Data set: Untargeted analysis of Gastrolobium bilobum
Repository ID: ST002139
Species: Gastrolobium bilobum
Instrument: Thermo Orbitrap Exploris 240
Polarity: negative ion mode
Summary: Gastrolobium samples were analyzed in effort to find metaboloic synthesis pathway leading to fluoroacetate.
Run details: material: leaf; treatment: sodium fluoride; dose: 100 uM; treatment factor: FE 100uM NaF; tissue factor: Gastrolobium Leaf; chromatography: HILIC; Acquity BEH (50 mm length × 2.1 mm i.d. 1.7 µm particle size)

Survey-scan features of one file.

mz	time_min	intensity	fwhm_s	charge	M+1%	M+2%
237.0084	1.35	5.2e4	2	-	-	-
105.0103	1.35	3.5e5	1	-	-	-
199.8868	1.35	1.4e5	2	-	-	-
214.0218	1.35	1.3e5	1	-	-	-
224.8035	1.35	1.1e5	6	-	-	-
236.8306	1.35	5.1e4	5	-	-	-
326.8299	1.36	6.6e4	2	-	-	-
248.0799	1.36	3.9e5	1	2	29	-
387.8426	1.36	6.4e4	2	-	-	-
197.8898	1.36	3.6e5	2	-	-	-
170.8708	1.36	2.8e5	3	-	-	-
172.8679	1.36	2.0e5	2	-	-	-
497.1673	1.36	8.8e4	1	-	-	-
267.8480	1.36	5.2e4	8	-	-	-
266.9193	1.36	5.2e4	1	-	-	-
341.0848	1.36	1.2e5	2	-	-	-
153.9000	1.36	7.4e4	3	-	-	-
239.9006	1.37	2.0e5	1	-	-	-
212.8812	1.37	1.6e5	1	-	-	-
249.9292	1.37	8.1e4	1	-	-	-
271.9213	1.37	7.6e4	4	-	-	-
190.8884	1.37	7.1e4	7	-	-	-
102.9488	1.37	1.4e5	8	-	-	-
222.9102	1.37	1.0e5	1	-	-	-
344.9789	1.37	8.9e4	4	-	-	-
465.1535	1.37	6.3e4	1	-	-	-
441.1981	1.37	5.7e4	2	-	-	-
232.9389	1.37	2.3e5	1	-	-	-
271.0047	1.37	1.7e5	2	-	-	-
261.0252	1.37	1.7e5	2	-	-	-
349.8671	1.37	1.2e5	7	-	-	-
267.0352	1.37	9.8e4	1	-	-	-
175.0248	1.37	8.0e4	4	-	-	-
325.8623	1.37	5.9e4	7	-	-	-
220.0182	1.37	5.6e4	5	-	-	-
475.1821	1.37	4.0e5	1	1	27	-
241.0722	1.37	9.3e4	1	-	-	-
261.0477	1.37	5.0e4	1	-	-	-
105.0103	1.38	3.4e5	1	1	12	-
120.0316	1.38	1.6e5	5	-	-	-
159.0408	1.38	1.3e5	2	-	-	-
221.0358	1.38	9.9e4	3	-	-	-
174.9263	1.38	5.9e4	2	-	-	-
315.8334	1.38	5.6e4	8	-	-	-
235.9261	1.38	5.4e5	5	-	-	-
302.9671	1.38	2.9e5	2	-	-	-
321.0265	1.38	2.1e5	2	-	-	-
140.0102	1.38	1.9e5	2	-	-	-
275.8799	1.38	9.9e4	3	-	-	-
415.0057	1.38	9.1e4	2	-	-	-
324.9492	1.38	6.3e4	3	-	-	-
158.0339	1.38	3.5e5	2	-	-	-
210.0409	1.38	1.6e5	1	-	-	-
337.0626	1.38	1.4e5	2	-	-	-
353.0367	1.38	1.4e5	2	-	-	-
281.9501	1.38	1.3e5	2	-	-	-
114.0309	1.38	4.4e5	2	-	-	-
173.9262	1.38	3.5e5	2	-	-	-
105.0104	1.38	3.5e5	1	-	-	-
129.9364	1.38	2.0e5	2	-	-	-
473.1248	1.38	1.7e5	1	-	-	-
369.0002	1.38	5.4e4	1	-	-	-
227.8945	1.38	5.0e4	2	-	-	-
527.0435	1.38	5.0e4	1	-	-	-
271.0296	1.39	6.0e5	2	-	-	-
285.9085	1.39	1.9e5	2	-	-	-
225.8973	1.39	1.2e5	2	-	-	-
229.8743	1.39	9.3e4	2	-	-	-
187.8888	1.39	6.2e4	6	-	-	-
145.9308	1.39	5.4e4	2	-	-	-
495.1069	1.39	5.1e4	2	-	-	-
97.0043	1.39	1.9e5	2	-	-	-
116.9286	1.39	1.6e5	5	-	-	-
321.9038	1.39	7.8e4	3	-	-	-
277.8766	1.39	6.3e4	4	-	-	-
162.8934	1.39	5.8e4	3	-	-	-
184.9929	1.39	5.4e4	11	-	-	-
225.0241	1.39	4.6e5	2	-	-	-
256.9616	1.39	4.2e5	2	-	-	-
382.1279	1.39	1.9e5	1	-	-	-
297.9649	1.39	6.5e4	2	-	-	-
257.9136	1.39	6.2e4	2	-	-	-
436.9876	1.39	8.6e4	1	-	-	-
497.1671	1.39	5.7e4	1	-	-	-
248.0800	1.40	2.3e5	1	-	-	-
370.9545	1.40	1.2e5	1	-	-	-
353.0545	1.40	7.7e4	1	-	-	-
331.9325	1.40	7.0e4	4	-	-	-
351.0575	1.40	1.9e5	3	-	-	-
144.9433	1.40	6.7e4	2	-	-	-
256.9331	1.40	5.7e4	4	-	-	-
224.0839	1.40	2.0e5	2	-	-	-
254.9353	1.40	1.1e5	1	-	-	-
240.9981	1.40	1.0e5	2	-	-	-
386.9283	1.40	7.0e4	3	-	-	-
336.8588	1.40	2.6e5	7	-	-	-
227.0549	1.40	8.2e4	8	-	-	-
339.8383	1.40	4.2e5	3	-	-	-
338.8594	1.40	7.4e4	4	-	-	-
337.8434	1.40	6.0e4	3	-	-	-
340.8366	1.41	1.5e5	3	-	-	-
182.8967	1.41	1.0e5	4	-	-	-
451.1378	1.41	2.2e5	1	1	29	32
153.9000	1.41	5.9e4	3	-	-	-
186.8976	1.41	5.6e4	2	-	-	-
93.0079	1.41	4.9e5	5	-	-	-
478.1567	1.41	4.3e5	1	1	23	-
207.9187	1.41	1.7e5	3	-	-	-
279.0697	1.41	1.2e5	2	-	-	-
199.8869	1.41	1.1e5	2	-	-	-
203.0506	1.41	9.8e4	2	-	-	-
126.8810	1.41	8.4e4	3	-	-	-
165.0768	1.41	2.2e5	2	-	-	-
211.0824	1.41	2.1e5	2	-	-	-
228.0726	1.41	1.4e5	2	-	-	-
364.8722	1.41	6.3e4	4	-	-	-
350.0731	1.41	5.6e4	1	-	-	-
263.8894	1.41	5.4e4	3	-	-	-
429.1766	1.42	3.6e5	1	1	20	-
201.0535	1.42	3.4e5	2	-	-	-
224.8035	1.42	1.3e5	3	-	-	-
241.8990	1.42	1.1e5	2	-	-	-
316.7392	1.42	7.3e4	1	-	-	-
161.8425	1.42	7.3e4	3	-	-	-
194.9243	1.42	6.0e4	4	-	-	-
238.8584	1.42	5.9e4	2	-	-	-
492.1725	1.42	5.6e4	1	-	-	-
178.8152	1.42	5.3e4	2	-	-	-
486.7660	1.42	5.2e4	2	-	-	-
248.8871	1.42	5.1e4	3	-	-	-
287.0904	1.42	2.1e5	2	-	-	-
141.8681	1.42	1.4e5	3	-	-	-
166.8332	1.42	1.1e5	3	-	-	-
376.8126	1.42	1.1e5	3	-	-	-
136.9098	1.42	1.0e5	4	-	-	-
365.1063	1.42	7.5e4	2	-	-	-
289.0873	1.42	7.0e4	2	-	-	-
314.1094	1.42	4.7e5	1	1	12	-
297.1191	1.42	3.8e5	2	1	13	-
172.8678	1.42	2.7e5	3	-	-	-
155.8742	1.42	1.9e5	3	-	-	-
326.8301	1.42	9.8e4	3	-	-	-
253.0314	1.42	9.2e4	8	-	-	-
159.8787	1.42	5.2e4	3	-	-	-
317.8304	1.42	5.2e4	1	-	-	-
224.9087	1.42	1.1e5	2	-	-	-
255.8222	1.42	9.4e4	1	-	-	-
427.1851	1.42	9.1e4	2	-	-	-
212.8846	1.42	7.4e4	2	-	-	-
408.8232	1.42	6.4e4	3	-	-	-
404.8460	1.42	6.3e4	3	-	-	-
386.8412	1.43	3.3e5	3	1	17	21
158.8467	1.43	1.6e5	3	-	-	-
306.0579	1.43	6.7e4	2	-	-	-
128.8781	1.43	6.7e4	3	-	-	-
425.1788	1.43	6.2e4	1	-	-	-
378.8102	1.43	5.1e4	3	-	-	-
197.8898	1.43	3.3e5	3	-	-	-
216.8769	1.43	3.0e5	2	-	-	-
258.9159	1.43	2.0e5	3	-	-	-
341.8354	1.43	1.4e5	4	1	26	-
170.8333	1.43	1.3e5	3	-	-	-
157.8720	1.43	1.1e5	3	-	-	-
143.8652	1.43	8.9e4	3	-	-	-
421.1652	1.43	6.5e4	2	-	-	-
482.7890	1.43	6.4e4	1	-	-	-
423.1719	1.43	5.9e4	1	-	-	-
335.8910	1.43	1.3e5	6	-	-	-
226.8012	1.43	7.4e4	3	-	-	-
129.9758	1.43	5.1e4	2	-	-	-
325.1844	1.43	5.0e4	3	-	-	-
180.8997	1.43	3.3e5	3	-	-	-
185.8657	1.43	2.0e5	3	-	-	-
188.8614	1.43	9.7e4	3	-	-	-
326.9034	1.43	6.9e4	3	-	-	-
227.0608	1.43	6.1e4	4	-	-	-
174.8649	1.43	5.3e4	2	-	-	-
138.9069	1.43	5.3e4	2	-	-	-
330.8073	1.43	5.2e4	3	-	-	-
304.0287	1.43	5.1e4	4	-	-	-
170.8708	1.44	3.6e5	3	-	-	-
146.9660	1.44	3.0e5	2	-	-	-
263.0674	1.44	8.4e4	1	-	-	-
68.9958	1.44	1.1e5	4	-	-	-
226.0124	1.44	7.4e4	4	-	-	-
468.2089	1.44	9.7e4	2	-	-	-
451.2181	1.44	7.6e4	1	-	-	-
326.1094	1.44	6.7e4	2	-	-	-
227.9998	1.45	1.8e5	6	-	-	-
345.0958	1.45	5.1e5	2	1	19	38
171.0663	1.45	2.7e5	1	-	-	-
147.0663	1.45	2.0e5	2	-	-	-
688.1627	1.45	8.6e4	3	-	-	-
723.0862	1.45	6.0e4	2	-	-	-
495.1468	1.45	5.4e4	1	-	-	-
100.9048	1.45	5.3e4	6	-	-	-
170.9969	1.45	5.1e4	1	-	-	-
355.1246	1.46	4.1e5	1	1	17	-
423.1121	1.46	2.2e5	1	1	15	-
660.1418	1.46	1.8e5	2	-	-	-
661.1362	1.46	1.7e5	3	1	32	-
691.1490	1.46	6.8e4	3	-	-	-
309.1192	1.46	9.4e4	2	-	-	-
93.0078	1.46	4.7e5	1	-	-	-
255.0189	1.46	2.1e5	8	-	-	-
364.1251	1.46	8.8e4	1	-	-	-
354.0964	1.46	6.2e4	1	-	-	-
190.0357	1.46	5.5e4	9	-	-	-
272.0888	1.46	5.2e4	1	-	-	-
381.1152	1.47	1.6e5	1	-	-	-
385.1463	1.47	6.6e4	1	-	-	-
342.1041	1.47	5.1e4	5	-	-	-
159.8868	1.47	5.4e4	8	-	-	-
273.0252	1.47	6.8e4	1	-	-	-
261.9281	1.47	5.0e4	1	-	-	-
355.1035	1.47	4.2e5	1	1	21	-
687.1605	1.47	3.4e5	2	-	-	-
164.0297	1.47	2.8e5	1	-	-	-
669.1673	1.47	2.3e5	2	1	31	-
69.2409	1.47	1.8e5	2	-	-	-
343.1398	1.47	9.6e4	1	-	-	-
175.0612	1.47	8.7e4	2	-	-	-
356.0570	1.47	6.7e4	2	-	-	-
187.0976	1.47	5.3e4	6	-	-	-
659.1385	1.48	5.3e5	3	-	-	-
230.1034	1.48	7.2e4	1	-	-	-
69.3523	1.48	5.1e4	1	-	-	-
361.0731	1.48	1.4e5	2	-	-	-
384.0971	1.48	8.7e4	1	-	-	-
145.0507	1.48	6.2e4	1	-	-	-
192.0699	1.48	1.9e5	1	-	-	-
111.0087	1.48	1.4e5	4	-	-	-
80.0016	1.48	5.2e4	5	-	-	-
388.0921	1.48	4.1e5	1	1	12	-
237.0252	1.48	3.4e5	4	1	8	-
371.1019	1.48	1.8e5	1	-	-	-
190.0632	1.48	6.3e4	1	-	-	-
205.0911	1.48	5.0e4	2	-	-	-
251.0207	1.49	1.3e5	2	-	-	-
215.0392	1.49	6.7e4	1	-	-	-
263.9380	1.49	6.5e4	1	-	-	-
269.0314	1.49	2.5e5	2	1	13	-
261.0004	1.49	1.5e5	2	-	-	-
68.9957	1.49	1.4e5	3	-	-	-
222.9346	1.49	1.4e5	1	-	-	-
205.9324	1.49	5.9e4	1	-	-	-
204.0878	1.49	5.2e5	2	-	-	-
267.0833	1.49	2.0e5	2	-	-	-
165.0226	1.49	1.6e5	6	-	-	-
212.9060	1.49	5.2e4	1	-	-	-
450.1616	1.49	4.7e5	1	1	26	-
144.9918	1.49	7.0e4	3	-	-	-
513.0387	1.49	5.5e4	1	-	-	-
423.1430	1.50	1.7e5	1	-	-	-
240.0644	1.50	7.6e4	2	-	-	-
487.0909	1.50	6.7e4	1	-	-	-
425.1401	1.50	5.3e4	1	-	-	-
94.9807	1.50	2.8e5	1	-	-	-
501.1593	1.50	7.9e4	1	1	36	-
123.9021	1.50	1.4e5	2	-	-	-
421.1364	1.50	9.1e4	1	-	-	-
411.1076	1.50	5.6e4	1	-	-	-
230.1033	1.50	6.6e4	3	-	-	-
142.8966	1.50	5.4e4	4	-	-	-
223.7983	1.50	5.2e4	4	-	-	-
235.0823	1.51	2.5e5	1	-	-	-
132.0577	1.51	2.1e5	2	-	-	-
98.9068	1.51	9.8e4	6	-	-	-
483.1539	1.51	6.8e4	1	-	-	-
411.2025	1.51	6.4e4	1	-	-	-
163.9857	1.51	5.7e4	9	-	-	-
363.0886	1.51	5.6e4	2	-	-	-
130.0509	1.51	1.5e5	2	-	-	-
324.0848	1.51	9.8e4	1	-	-	-
719.1493	1.51	9.6e4	1	-	-	-
376.0885	1.51	5.9e4	1	-	-	-
518.1876	1.51	5.6e4	1	-	-	-
287.0084	1.51	3.7e5	1	-	-	-
390.1077	1.51	1.6e5	2	-	-	-
68.9957	1.51	1.5e5	1	-	-	-
161.0455	1.51	8.0e4	3	-	-	-
173.0456	1.51	7.3e4	1	-	-	-
227.0605	1.51	7.1e4	4	-	-	-
66.0098	1.51	1.3e5	1	-	-	-
449.2028	1.51	1.2e5	1	-	-	-
267.0724	1.52	8.6e4	2	-	-	-
125.8998	1.52	5.3e4	3	-	-	-
184.0615	1.52	3.0e5	2	-	-	-
656.1465	1.52	1.3e5	1	-	-	-
629.1274	1.52	1.1e5	1	-	-	-
166.0509	1.52	9.3e4	1	-	-	-
351.1199	1.52	7.2e4	2	-	-	-
188.0353	1.52	3.7e5	1	1	15	-
413.2183	1.52	3.0e5	1	1	24	13
370.0991	1.52	1.2e5	2	-	-	-
459.2236	1.53	1.2e5	1	-	-	-
191.9319	1.53	6.3e4	3	-	-	-
210.9692	1.53	6.2e4	3	-	-	-
227.0580	1.53	8.5e4	1	-	-	-
343.0802	1.53	5.5e4	1	-	-	-
162.8354	1.53	5.2e4	1	-	-	-
221.0667	1.53	1.8e5	2	-	-	-
252.0513	1.53	9.9e4	1	-	-	-
342.9709	1.53	6.8e4	1	-	-	-
181.0176	1.53	4.4e5	3	-	-	-
199.0379	1.53	2.3e5	1	-	-	-
363.0286	1.53	1.7e5	1	-	-	-
209.0667	1.53	1.6e5	1	-	-	-
401.1090	1.53	1.6e5	1	-	-	-
323.0884	1.53	1.1e5	1	-	-	-
217.0982	1.53	8.0e4	1	-	-	-
190.0360	1.53	5.4e4	1	-	-	-
362.8754	1.53	5.4e4	1	-	-	-
284.0623	1.53	3.2e5	1	-	-	-
418.0991	1.53	1.6e5	1	-	-	-
391.0801	1.53	1.2e5	1	-	-	-
231.9469	1.53	8.3e4	1	-	-	-
325.0782	1.53	7.9e4	3	-	-	-
201.0348	1.53	6.8e4	2	-	-	-
199.8868	1.53	5.7e4	6	-	-	-
407.1094	1.53	5.6e4	1	-	-	-
257.0433	1.54	2.7e5	1	-	-	-
197.8898	1.54	1.7e5	6	-	-	-
228.9998	1.54	9.7e4	1	-	-	-
137.9867	1.54	6.1e4	5	-	-	-
259.0403	1.54	1.0e5	1	-	-	-
189.0339	1.54	8.2e4	1	-	-	-
341.8353	1.54	1.8e5	8	-	-	-
68.9957	1.54	1.3e5	4	-	-	-
207.9186	1.54	9.0e4	7	-	-	-
363.0667	1.54	6.1e4	1	-	-	-
155.8742	1.54	2.4e5	8	-	-	-
361.0694	1.54	1.8e5	1	-	-	-
247.0725	1.54	1.4e5	2	-	-	-
136.9098	1.54	1.2e5	8	-	-	-
140.9861	1.54	5.1e4	7	-	-	-
191.8551	1.55	4.2e5	7	-	-	-
388.0886	1.55	2.1e5	1	-	-	-
371.0984	1.55	1.6e5	1	-	-	-
243.1713	1.55	1.1e5	1	-	-	-
77.0044	1.55	9.7e4	2	-	-	-
404.8463	1.55	5.4e4	7	-	-	-
388.8417	1.55	5.4e4	4	-	-	-
307.8558	1.55	5.3e4	3	-	-	-
120.0316	1.55	2.0e5	1	-	-	-
93.0206	1.55	1.7e5	3	-	-	-
146.9660	1.55	2.5e5	7	-	-	-
335.8911	1.55	1.7e5	7	-	-	-
340.8374	1.55	1.5e5	5	-	-	-
277.1557	1.55	1.3e5	1	-	-	-
126.8810	1.55	1.1e5	5	-	-	-
244.9854	1.55	9.3e4	15	-	-	-
227.0549	1.55	8.4e4	1	-	-	-
183.8482	1.55	6.3e4	3	-	-	-
187.0976	1.55	5.9e4	5	-	-	-
325.1844	1.55	5.9e4	3	-	-	-
242.0154	1.55	5.3e4	4	-	-	-
311.1686	1.55	5.1e4	9	-	-	-
337.8434	1.56	7.1e4	6	-	-	-
194.9243	1.56	5.8e4	8	-	-	-
224.8035	1.56	1.5e5	9	-	-	-
182.8966	1.56	1.2e5	7	-	-	-
143.8652	1.56	1.1e5	4	-	-	-
174.8649	1.56	6.5e4	7	-	-	-
189.8524	1.56	5.6e4	4	-	-	-
129.0193	1.56	4.7e5	2	-	-	-
185.8657	1.56	2.6e5	7	-	-	-
387.1662	1.56	1.0e5	1	-	-	-
408.8230	1.56	8.5e4	6	-	-	-
287.0021	1.56	6.1e4	6	-	-	-
230.7663	1.56	6.0e4	7	-	-	-
244.0828	1.56	6.0e4	1	-	-	-
144.9918	1.56	5.5e4	5	-	-	-
168.9809	1.56	5.2e4	3	-	-	-
188.8615	1.56	1.1e5	6	-	-	-
469.1114	1.56	8.3e4	1	-	-	-
239.0773	1.57	2.1e5	24	-	-	-
216.8770	1.57	1.4e5	7	-	-	-
479.1405	1.57	6.1e4	1	-	-	-
214.8800	1.57	4.7e5	6	-	-	-
267.0734	1.57	3.6e5	1	-	-	-
335.0610	1.57	7.2e4	1	-	-	-
88.0040	1.57	6.4e4	3	-	-	-
178.8152	1.57	5.9e4	3	-	-	-
496.1305	1.57	5.3e4	1	-	-	-
236.8305	1.57	5.1e4	1	-	-	-
386.8413	1.57	2.3e5	9	-	-	-
339.8383	1.57	5.4e5	9	-	-	-
451.2180	1.57	6.6e4	1	-	-	-
366.8571	1.58	6.3e4	7	-	-	-
239.9030	1.58	5.9e4	7	-	-	-
509.2236	1.58	5.8e4	1	-	-	-
421.0907	1.58	5.4e4	1	-	-	-
245.9842	1.58	2.0e5	7	-	-	-
161.0091	1.58	8.0e4	2	-	-	-
258.9159	1.58	2.8e5	7	-	-	-
273.0747	1.58	1.7e5	1	-	-	-
223.9085	1.58	9.1e4	6	-	-	-
394.8907	1.58	5.5e4	3	-	-	-
128.9596	1.59	8.7e4	9	-	-	-
